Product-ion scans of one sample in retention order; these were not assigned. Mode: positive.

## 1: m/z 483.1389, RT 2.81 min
137.0583/14
140.0428/12
151.0382/18
181.0486/100
182.0540/31
185.1153/13
199.0580/17
207.0599/15
267.1561/12
325.0880/19

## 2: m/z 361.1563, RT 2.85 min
105.0331/28
133.0619/7
137.0591/14
155.0618/7
163.0744/100
164.0779/22
181.0843/19
207.1332/8
295.1277/7
343.1180/8

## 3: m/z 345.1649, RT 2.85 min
105.0322/55
106.0349/14
137.0580/20
163.0738/87
164.0757/12
165.0788/10
181.0504/23
185.1140/100
311.1811/8
325.0836/8

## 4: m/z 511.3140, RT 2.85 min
181.0477/24
201.1341/7
265.1414/14
267.1176/8
267.1557/100
268.1581/13
283.1618/10
343.1093/9
344.0933/7
346.1210/10

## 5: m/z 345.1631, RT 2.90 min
105.0322/10
122.0356/11
133.0621/9
137.0596/31
163.0755/49
164.0764/7
181.0490/12
185.1144/100
186.1203/10
295.1325/8

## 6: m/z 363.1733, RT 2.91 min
94.0401/25
105.0323/21
115.0529/14
122.0356/27
133.0645/17
137.0587/100
163.0754/71
203.1064/27
295.1302/21
327.1629/16

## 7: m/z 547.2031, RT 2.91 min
151.0331/60
209.0405/88
245.1382/95
285.1290/100
307.1471/100
325.1186/69
508.2797/62
544.6984/95
545.1605/95
545.2182/67

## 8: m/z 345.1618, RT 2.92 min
105.0330/32
122.0357/22
128.0625/8
133.0643/13
137.0587/67
163.0746/100
164.0790/11
181.0470/9
185.1138/49
295.1304/18

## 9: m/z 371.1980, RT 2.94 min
133.1011/100
135.1167/33
137.0951/33
185.1142/29
191.1425/73
192.1448/30
193.1557/33
209.1521/90
211.1678/53
369.2178/46

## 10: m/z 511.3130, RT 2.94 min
112.0193/6
181.0492/11
185.0775/9
265.0798/6
265.1407/11
267.1547/100
268.1580/12
275.1368/6
343.1012/8
438.1098/7

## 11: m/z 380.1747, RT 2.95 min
124.9872/6
149.0576/10
150.0656/12
163.0744/6
185.1127/6
202.0798/6
210.1025/6
248.1375/100
249.1403/13
312.1972/6

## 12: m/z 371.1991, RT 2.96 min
105.0704/17
107.0856/12
133.1005/83
137.0956/43
149.1306/12
191.1422/100
192.1445/20
209.1522/44
211.1693/20
369.2220/12

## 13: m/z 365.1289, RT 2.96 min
107.0487/2
137.0577/3
149.0629/3
218.1277/3
236.1387/5
243.0959/4
308.1599/2
309.1729/3
363.1701/3
365.1343/100

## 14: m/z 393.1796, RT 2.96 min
108.0177/67
149.0275/85
169.0497/59
186.9866/57
191.1386/100
195.1259/57
197.0525/65
241.0033/57
245.0635/80
299.0768/74

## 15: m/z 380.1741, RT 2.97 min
104.0442/9
149.0595/14
150.0644/22
171.1005/11
248.1389/100
249.1398/29
263.0799/10
298.1389/10
325.1975/11
337.1001/11

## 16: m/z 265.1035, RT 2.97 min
115.0553/40
128.0599/41
145.0607/42
173.0607/100
205.0865/61
206.0840/32
209.1157/93
235.0967/33
249.1431/49
263.1234/58

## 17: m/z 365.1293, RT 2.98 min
119.0513/30
136.0499/45
149.0593/32
218.1263/64
236.1401/100
243.0166/32
256.1190/30
263.1313/29
289.1076/29
319.1639/30

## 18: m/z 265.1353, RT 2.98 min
105.0676/30
173.0588/54
190.0628/49
205.0857/86
209.1154/100
217.0811/59
229.1371/29
249.1478/53
263.0762/30
263.1262/54

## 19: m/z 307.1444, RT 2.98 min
123.0189/48
163.1183/52
201.1255/52
221.0481/48
243.0445/50
245.0686/68
277.0957/50
287.1266/94
297.1543/60
305.1320/100

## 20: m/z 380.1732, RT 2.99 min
121.0642/7
149.0592/14
150.0648/16
195.1119/6
241.0556/6
248.1376/100
249.1405/20
306.1493/6
337.1043/7
355.2049/6

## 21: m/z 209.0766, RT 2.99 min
103.0527/13
123.0821/12
140.0446/14
145.0282/22
149.0583/31
169.0806/11
177.0547/65
181.0824/18
191.0690/47
209.0795/100

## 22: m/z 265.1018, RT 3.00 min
115.0525/35
145.0629/42
173.0596/65
190.0603/57
203.0663/35
205.0846/100
206.0896/32
209.1156/72
217.0851/38
249.1458/39

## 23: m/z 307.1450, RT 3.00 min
105.0646/46
152.0610/44
202.0430/49
227.0984/47
229.0560/44
234.0812/49
235.1014/49
244.1181/44
269.1184/47
305.1327/100

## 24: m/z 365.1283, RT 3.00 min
163.0421/58
165.0166/58
196.1074/60
207.0988/70
211.0891/65
243.0968/100
304.2841/62
327.1758/92
329.0954/60
347.1067/60

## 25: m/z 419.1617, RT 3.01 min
167.0692/25
173.0592/22
205.0848/100
217.0855/43
235.0948/36
247.0941/16
265.1072/28
330.1100/19
383.1478/17
401.1602/17

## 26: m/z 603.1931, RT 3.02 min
205.0874/36
209.0480/23
227.0566/70
245.0647/58
265.1042/24
265.1455/24
321.1654/21
365.1357/35
415.1608/100
416.1658/24

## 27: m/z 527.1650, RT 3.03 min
140.0464/9
153.0538/14
181.0484/100
182.0529/14
185.0800/21
199.0608/14
325.0911/8
337.1015/29
343.1000/32
365.1327/8

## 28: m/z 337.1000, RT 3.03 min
123.0785/3
149.0580/3
164.0362/3
185.1288/3
227.1253/3
242.0938/3
274.1053/3
335.1447/5
335.1826/22
337.1036/100

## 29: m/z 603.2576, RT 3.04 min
171.0335/7
209.0475/19
227.0586/36
228.0646/5
245.0685/46
246.0725/5
263.0803/30
415.1619/100
416.1698/16
430.1339/5

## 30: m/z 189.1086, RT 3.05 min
97.1004/21
98.1071/6
107.0844/6
125.0955/100
126.0981/5
135.0811/6
153.0905/7
171.1014/35
172.1042/8
189.1105/33

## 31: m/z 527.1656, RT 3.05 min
125.0575/10
153.0525/17
154.0618/9
181.0487/100
182.0518/16
185.0788/28
199.0583/10
337.1029/9
343.1005/40
344.1033/11

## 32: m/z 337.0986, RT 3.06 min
161.0679/4
205.1236/4
221.0776/6
286.1034/4
290.1632/4
321.1870/4
328.0970/4
335.1412/4
335.1829/20
337.1032/100

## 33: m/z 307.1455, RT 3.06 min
115.0059/19
175.0946/20
204.0487/20
215.1029/20
247.0874/49
252.1761/20
284.1260/21
289.0467/20
298.1421/22
305.1342/100

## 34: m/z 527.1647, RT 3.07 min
125.0598/16
153.0546/17
154.0613/10
181.0492/100
182.0493/12
185.0803/21
199.0602/19
325.0877/13
343.0989/28
365.1347/14

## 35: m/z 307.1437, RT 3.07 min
129.0494/27
129.0710/24
169.1245/24
238.9919/28
247.0918/24
247.1416/26
265.1119/26
282.1256/27
289.1409/28
305.1339/100

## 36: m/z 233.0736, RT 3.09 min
105.0326/100
135.1248/67
161.0655/54
174.0440/48
187.0491/48
199.0838/50
205.0753/81
208.0642/48
209.0596/54
218.1139/65

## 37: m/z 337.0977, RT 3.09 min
142.9802/34
150.0647/34
165.0666/39
187.0790/39
196.1047/34
206.0873/39
249.1451/36
278.1293/36
319.2340/36
335.1800/100

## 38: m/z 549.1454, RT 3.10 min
164.1102/5
233.0780/16
265.1434/6
307.1537/6
337.1026/100
337.1556/6
338.1065/22
339.1060/7
365.1309/6
547.1844/5

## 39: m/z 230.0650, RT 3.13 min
105.0327/32
106.0381/6
149.0592/100
150.0622/17
160.9903/6
179.0011/6
189.1104/5
210.1554/5
211.0950/48
212.1007/15

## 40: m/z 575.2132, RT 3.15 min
149.0563/7
211.0963/4
233.0765/12
363.0304/4
363.1363/5
365.1344/100
365.1857/6
366.1391/27
381.0459/5

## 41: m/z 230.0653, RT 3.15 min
105.0338/32
106.0391/5
149.0589/100
150.0624/14
160.9904/5
197.0119/5
211.0949/34
211.1277/4
212.0986/16
213.1014/4

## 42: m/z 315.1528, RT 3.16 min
105.0329/13
107.0490/60
108.0509/8
133.0640/43
149.0589/100
150.0624/12
177.0894/7
191.1056/15
230.0690/10
297.1509/6

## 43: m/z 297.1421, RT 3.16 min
95.0856/17
107.0479/31
133.0639/36
177.0918/16
191.1067/18
230.0772/14
239.2349/30
257.2452/100
258.2439/33
297.1453/19

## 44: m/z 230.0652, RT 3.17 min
105.0331/52
106.0368/9
149.0592/100
150.0618/31
151.0673/8
197.0122/8
211.0966/80
212.0991/17
213.1034/6
230.0679/35

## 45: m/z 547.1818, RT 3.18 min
153.0518/5
181.0486/22
185.0791/6
199.0598/5
233.0794/21
335.1851/6
337.1028/100
338.1059/31
339.1103/10
454.1421/6

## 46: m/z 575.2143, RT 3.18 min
105.0314/5
137.0592/5
149.0596/9
178.9985/5
211.0951/12
233.0782/14
287.0628/4
365.1351/100
366.1381/28
381.0498/6

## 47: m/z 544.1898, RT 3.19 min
139.0387/9
153.0544/10
181.0490/100
185.0789/17
199.0620/9
233.0763/20
335.1452/12
337.1048/86
343.0979/45
365.1418/9

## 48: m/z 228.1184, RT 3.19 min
105.0327/32
106.0359/5
149.0594/100
150.0631/15
209.1180/4

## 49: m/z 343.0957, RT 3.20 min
105.0331/34
133.0624/7
137.0585/19
149.0577/9
163.0745/100
164.0782/10
181.0477/28
189.0896/6
295.0493/7
325.0905/8

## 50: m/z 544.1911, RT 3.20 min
153.0540/15
181.0493/100
182.0535/8
185.0798/22
199.0595/11
233.0769/8
325.0889/8
337.1040/71
343.1023/51
498.4930/11

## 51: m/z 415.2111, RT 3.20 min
115.0379/5
133.1010/6
141.0918/9
221.1416/5
232.1084/6
233.0778/100
234.0825/12
235.0837/7
256.1617/8
290.1770/5

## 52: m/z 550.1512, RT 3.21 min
160.9899/17
179.0020/11
181.0533/12
233.0794/37
234.0795/11
294.0609/11
337.1033/100
338.1053/52
339.1124/14
550.1584/27

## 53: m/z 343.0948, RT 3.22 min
105.0323/53
163.0749/100
164.0767/19
181.0495/28
182.0519/7
230.0657/7
238.0563/7
238.0800/8
283.0240/11
325.0874/14

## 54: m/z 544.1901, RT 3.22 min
129.0652/8
181.0482/54
182.0523/9
185.0792/13
199.0617/18
233.0781/29
335.1804/14
337.1029/100
338.1061/12
343.1004/30

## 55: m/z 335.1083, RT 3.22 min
105.0324/16
149.0590/20
179.0019/17
215.0201/11
230.0688/100
231.0708/8
232.0659/8
249.0446/14
267.0594/12
285.0618/12

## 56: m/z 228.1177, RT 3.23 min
105.0331/28
149.0587/100
150.0622/11
211.0947/6

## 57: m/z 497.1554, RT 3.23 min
151.0385/100
169.0484/32
185.0795/19
233.0800/16
279.1319/12
289.1416/12
295.0798/23
297.1462/19
298.1575/19
313.0901/27

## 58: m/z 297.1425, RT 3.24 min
211.0733/15
211.1272/13
223.0710/14
237.0926/13
239.2379/25
257.2455/100
258.2500/19
275.2573/33
279.1368/47
297.1469/44

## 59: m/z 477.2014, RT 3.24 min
183.0784/18
219.0790/17
237.0896/19
238.0995/20
267.1204/14
267.1533/23
279.1376/62
280.1434/18
297.1483/100
298.1481/20

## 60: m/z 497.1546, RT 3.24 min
151.0388/100
152.0415/18
153.0548/15
169.0485/25
185.0800/43
289.1420/9
295.0789/13
297.1497/17
313.0898/27
314.0919/10

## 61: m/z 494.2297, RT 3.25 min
151.0383/100
153.0546/11
154.0595/11
169.0476/22
185.0802/28
275.0887/10
279.1400/11
295.0798/21
297.1461/17
313.0919/62

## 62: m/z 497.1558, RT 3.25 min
125.0588/6
151.0381/100
152.0412/9
153.0538/8
154.0610/8
169.0488/11
185.0803/33
275.0882/6
295.0811/15
313.0898/26

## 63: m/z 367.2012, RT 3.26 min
169.0986/4
181.0836/5
195.0952/5
205.0814/5
251.1241/11
252.1245/4
309.1692/8
310.1698/8
365.1346/100
365.1923/12

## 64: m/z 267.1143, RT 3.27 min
95.0874/42
135.0794/41
137.0647/31
165.1245/31
179.1068/30
204.0714/30
230.0832/30
245.0450/59
247.1343/47
265.1414/100

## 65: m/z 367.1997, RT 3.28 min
243.0974/8
251.1236/14
309.1673/7
349.1943/10
365.1337/100
365.1931/20

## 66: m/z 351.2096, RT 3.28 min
195.1258/9
229.1162/9
235.1004/18
245.0540/10
246.1008/9
279.1048/9
293.1360/11
349.1604/18
349.1948/15
351.2124/100

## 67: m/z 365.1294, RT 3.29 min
183.0994/3
205.0810/3
239.1579/3
251.1230/7
293.1342/2
309.1675/6
331.2022/2
349.1998/3
363.1795/5
365.1345/100

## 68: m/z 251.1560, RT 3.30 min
105.0728/35
117.0769/37
123.0675/37
125.0967/37
191.0964/36
192.0878/36
214.1389/36
220.0826/39
234.1512/37
249.1451/100

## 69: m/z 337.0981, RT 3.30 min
99.0459/3
143.0943/2
181.0506/3
181.0853/2
183.1002/4
198.1199/3
282.1724/2
335.1479/5
335.1823/26
337.1031/100

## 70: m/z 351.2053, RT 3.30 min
95.0487/52
105.0320/52
188.0864/56
205.1237/70
235.0932/100
276.7152/61
293.1390/65
333.1494/78
349.1658/54
349.1922/83

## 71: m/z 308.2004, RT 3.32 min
111.0428/10
129.0538/12
183.1008/8
201.1112/100
202.1145/16
273.1694/39
274.1728/8

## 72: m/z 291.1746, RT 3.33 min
111.0432/9
129.0541/32
183.1010/11
201.1119/100
202.1151/12
273.1677/22
274.1706/4

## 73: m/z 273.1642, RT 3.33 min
96.0904/77
111.0434/59
129.0529/98
149.0586/93
201.1105/100
202.1147/73
233.1301/66
250.0590/66
257.2514/100
271.2197/61

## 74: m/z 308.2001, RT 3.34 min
101.0604/4
111.0422/7
129.0530/11
183.1011/8
201.1108/100
202.1150/10
273.1688/36
274.1729/7

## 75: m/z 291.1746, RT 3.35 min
111.0433/15
129.0539/19
183.1009/6
201.1114/100
202.1141/12
273.1687/22
274.1707/4

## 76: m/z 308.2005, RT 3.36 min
111.0421/6
129.0550/11
183.1006/7
201.1118/100
202.1137/7
273.1682/35
274.1709/10
291.1815/4

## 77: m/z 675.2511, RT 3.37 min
151.0393/100
152.0416/18
181.0475/36
313.0893/57
314.0915/18
327.1597/21
335.1824/32
337.1032/26
351.2086/17
365.1301/25

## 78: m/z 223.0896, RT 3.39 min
107.0874/8
139.0047/11
172.1157/10
177.9792/8
183.0756/14
196.0934/9
203.1069/8
205.1208/15
207.1318/17
223.0927/100

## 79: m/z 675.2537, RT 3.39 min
137.0585/35
151.0375/100
152.0412/15
169.0499/21
181.0484/28
293.0830/15
313.0896/58
327.1553/28
343.1525/19
365.1276/19

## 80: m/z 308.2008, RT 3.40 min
111.0430/4
129.0540/13
183.1011/7
201.1115/100
202.1155/9
273.1687/31
274.1719/7
291.1771/6

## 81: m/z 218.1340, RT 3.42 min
105.0320/5
107.0835/9
111.0438/17
129.0537/20
131.0854/9
157.0671/6
183.1001/9
196.0907/5
201.1112/100
202.1153/8

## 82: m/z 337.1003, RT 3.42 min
97.0633/4
107.0876/4
135.0807/4
151.0696/4
185.0809/4
211.0947/6
235.1286/5
335.1454/11
335.1826/15
337.1034/100

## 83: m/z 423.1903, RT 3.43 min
141.0892/12
171.1341/9
181.0500/9
219.0778/9
223.0921/100
225.1088/18
245.1359/13
304.1243/9
421.1789/15
421.2170/14

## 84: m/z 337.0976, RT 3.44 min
152.9719/17
165.0639/21
173.0878/17
201.0916/18
205.1207/18
209.1466/18
236.1206/21
301.1788/26
315.0488/23
335.1817/100

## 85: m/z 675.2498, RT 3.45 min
151.0386/100
152.0414/8
163.0729/8
169.0498/11
181.0505/16
313.0911/64
314.0915/11
327.1562/11
337.1043/15
365.1342/18

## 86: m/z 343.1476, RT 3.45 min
105.0332/52
143.0680/8
155.1026/10
163.0749/100
164.0789/8
181.0498/17
197.0579/7
209.1121/7
309.2080/7
311.2331/8

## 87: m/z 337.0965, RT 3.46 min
106.0758/13
138.0617/13
151.0404/13
165.0564/17
210.0707/15
212.0955/14
305.1691/13
311.1931/16
335.1419/19
335.1787/100

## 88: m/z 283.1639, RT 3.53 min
107.0488/100
108.0535/21
133.0658/8
139.1079/10
147.0809/14
179.1082/8
189.1262/24
211.0775/17
212.0800/8
281.1517/15

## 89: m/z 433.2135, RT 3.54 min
107.0487/28
131.0500/34
157.0626/17
187.1135/14
197.0961/12
213.1245/11
307.1676/100
308.1721/16
349.1762/22
361.1787/26

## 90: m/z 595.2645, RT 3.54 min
107.0478/47
123.0432/25
184.0738/31
187.1122/20
283.1697/39
307.1689/100
308.1689/20
349.1767/31
361.1816/37
365.1339/19

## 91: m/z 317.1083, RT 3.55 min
105.0327/18
107.0489/21
149.0585/100
150.0613/16
159.0794/10
191.1082/8
251.0912/11
283.1670/8
283.1868/9
299.1445/15

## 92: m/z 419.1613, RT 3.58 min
145.0639/27
167.0696/31
173.0587/32
190.0618/36
205.0848/100
217.0851/35
235.0946/41
247.0905/19
265.1047/44
383.1490/34

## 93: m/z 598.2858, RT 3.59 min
184.0733/100
257.0967/19
262.0359/19
282.1689/19
283.1617/19
287.1333/19
301.1465/23
325.0969/21
355.1262/19
596.3484/25

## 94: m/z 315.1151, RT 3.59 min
105.0322/43
105.0696/13
107.0496/43
133.0647/42
149.0592/100
150.0593/21
165.0563/8
165.0921/13
245.1660/9
297.1730/15

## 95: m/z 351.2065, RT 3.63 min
101.0632/31
133.1031/27
139.0914/29
195.0937/28
211.1303/26
237.1053/28
264.0867/46
348.1545/26
349.1607/26
349.1977/100

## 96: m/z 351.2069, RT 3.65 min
105.0707/18
121.0642/24
195.1015/40
207.1360/24
219.0662/18
223.1475/18
231.1520/21
248.0728/18
259.1106/21
349.1970/100

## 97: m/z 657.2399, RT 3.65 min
107.0481/11
129.0651/13
153.0571/15
155.0631/14
181.0476/100
182.0521/17
321.1457/20
339.1596/10
343.0997/43
655.3323/9

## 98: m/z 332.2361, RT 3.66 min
105.0333/15
109.0646/8
149.0589/100
150.0608/14
227.1555/6
295.1867/6
297.1995/9
313.2007/8
315.1205/11
332.2396/7

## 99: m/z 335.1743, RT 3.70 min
149.0580/97
150.0638/100
151.0429/31
160.0428/31
277.1023/52
280.1956/44
288.1755/33
298.2063/45
301.0743/41
333.1672/34

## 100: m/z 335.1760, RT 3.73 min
106.0377/12
149.0608/18
150.0601/10
175.1104/8
219.1104/8
301.1466/10
303.0898/9
333.1674/14
333.2026/22
335.1803/100

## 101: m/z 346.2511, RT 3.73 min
105.0318/13
141.0893/13
149.0928/14
163.0751/15
211.1694/39
275.1952/12
293.2111/38
311.2197/100
312.2236/15
321.0909/13

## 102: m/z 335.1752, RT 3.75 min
103.0528/45
106.0358/70
149.0585/100
150.0641/80
153.0456/42
217.1312/42
231.1913/43
251.1321/40
333.1653/77
333.2016/42

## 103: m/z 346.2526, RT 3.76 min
163.0732/20
164.0793/15
193.1580/24
211.1678/63
212.1745/24
275.2016/21
276.1992/14
293.2108/89
311.2222/100
312.2222/15

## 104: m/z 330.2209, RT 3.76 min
105.0346/17
149.0588/100
149.0986/10
150.0585/11
209.1175/33
279.1310/11
295.1903/48
296.1914/20
299.0894/8
313.1978/9

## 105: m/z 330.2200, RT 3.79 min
105.0323/21
143.0872/7
149.0578/100
153.0876/12
209.1157/63
278.1825/10
293.1820/9
295.1887/75
296.1912/11
299.0883/12

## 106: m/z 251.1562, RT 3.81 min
105.0347/45
129.0200/43
136.0762/41
172.0771/41
174.1515/47
201.1538/41
233.1523/50
235.0903/47
249.1086/57
249.1441/100

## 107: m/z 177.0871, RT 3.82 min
105.0330/91
106.0355/22
123.0433/25
124.0497/12
129.0210/29
131.9725/9
133.1008/9
147.0320/20
175.1443/22
177.0910/100

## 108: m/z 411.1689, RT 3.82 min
217.0833/100
218.0866/10
223.0793/12
311.1213/6

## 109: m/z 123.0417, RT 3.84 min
104.0076/5
105.0324/50
105.0708/6
123.0425/100

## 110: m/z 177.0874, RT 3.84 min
105.0329/90
106.0360/16
123.0434/21
129.0220/11
147.0322/16
156.0534/7
165.0408/9
175.1078/7
175.1472/14
177.0905/100

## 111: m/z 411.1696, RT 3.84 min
217.0831/100
218.0867/13
223.0798/16
232.0852/4
311.1201/6

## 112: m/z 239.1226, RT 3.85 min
105.0327/54
106.0354/4
163.0746/100
164.0783/17

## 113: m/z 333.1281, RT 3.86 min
105.0321/17
123.1182/9
149.0583/100
149.0944/9
150.0624/15
197.0252/6
236.0879/23
245.0913/14
315.1213/16
331.1459/6

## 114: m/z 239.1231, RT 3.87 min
105.0333/43
106.0361/5
163.0744/100
164.0771/14

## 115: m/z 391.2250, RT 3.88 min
149.0245/7
157.0885/11
203.1251/12
213.1101/9
217.1438/13
245.1356/21
355.2119/30
373.2204/100
374.2211/27
389.2007/9

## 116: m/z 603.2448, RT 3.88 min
198.1283/6
239.0687/5
261.1095/23
262.1129/6
337.1099/6
365.1345/100
365.1912/6
366.1384/28
367.1432/8
415.2531/8

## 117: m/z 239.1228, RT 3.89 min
105.0335/42
106.0359/8
163.0749/100
164.0777/11

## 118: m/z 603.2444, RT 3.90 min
133.0986/4
261.1084/12
262.1145/8
326.1877/5
365.1354/100
366.1371/25
367.1351/7
375.7272/5
458.8784/6
483.2917/6

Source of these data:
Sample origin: Homo sapiens
Mass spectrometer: maXis
Preparation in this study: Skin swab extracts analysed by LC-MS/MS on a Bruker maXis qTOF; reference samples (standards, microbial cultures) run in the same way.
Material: skin swab
Data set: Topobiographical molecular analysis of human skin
